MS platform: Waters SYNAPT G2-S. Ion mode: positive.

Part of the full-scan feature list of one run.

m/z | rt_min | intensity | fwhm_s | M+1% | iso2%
336.913 | 8.29 | 4.1e2 | 37 | - | -
313.295 | 8.37 | 8.6e2 | 106 | - | -
687.190 | 8.37 | 8.2e2 | 45 | - | -
257.233 | 8.37 | 7.0e2 | 49 | - | -
533.341 | 8.37 | 5.7e2 | 57 | - | -
514.229 | 8.37 | 5.6e2 | 42 | - | -
302.241 | 8.37 | 5.5e2 | 37 | - | -
236.148 | 8.37 | 4.6e2 | 29 | - | -
351.140 | 8.37 | 4.5e2 | 78 | - | -
198.160 | 8.37 | 4.3e2 | 37 | - | -
273.264 | 8.43 | 1.1e3 | 40 | - | -
206.138 | 8.43 | 1.1e3 | 49 | - | -
159.113 | 8.43 | 1.0e3 | 34 | - | -
396.207 | 8.43 | 6.5e2 | 82 | - | -
318.201 | 8.43 | 5.9e2 | 111 | - | -
353.202 | 8.43 | 5.0e2 | 36 | - | -
306.200 | 8.43 | 4.7e2 | 37 | - | -
702.412 | 8.51 | 9.2e2 | 78 | - | -
757.399 | 8.51 | 8.9e2 | 66 | - | -
429.250 | 8.51 | 8.6e2 | 42 | - | -
376.715 | 8.51 | 7.9e2 | 17 | - | -
431.085 | 8.51 | 7.8e2 | 42 | - | -
211.180 | 8.51 | 7.4e2 | 37 | - | -
293.173 | 8.51 | 6.7e2 | 32 | - | -
199.131 | 8.51 | 6.6e2 | 24 | - | -
479.278 | 8.51 | 4.4e2 | 49 | - | -
845.684 | 8.57 | 1.2e3 | 29 | 42 | -
237.195 | 8.57 | 9.3e2 | 187 | - | -
431.223 | 8.57 | 8.4e2 | 46 | - | -
789.639 | 8.57 | 6.7e2 | 44 | - | -
255.219 | 8.57 | 5.7e2 | 29 | - | -
470.268 | 8.57 | 4.7e2 | 32 | - | -
827.650 | 8.65 | 1.1e3 | 124 | 39 | -
299.188 | 8.65 | 9.7e2 | 49 | - | -
837.608 | 8.65 | 8.5e2 | 32 | - | -
218.186 | 8.65 | 8.1e2 | 136 | - | -
666.992 | 8.65 | 8.0e2 | 49 | - | -
270.180 | 8.65 | 7.8e2 | 75 | - | -
309.167 | 8.65 | 6.8e2 | 90 | - | -
353.214 | 8.65 | 6.6e2 | 20 | - | -
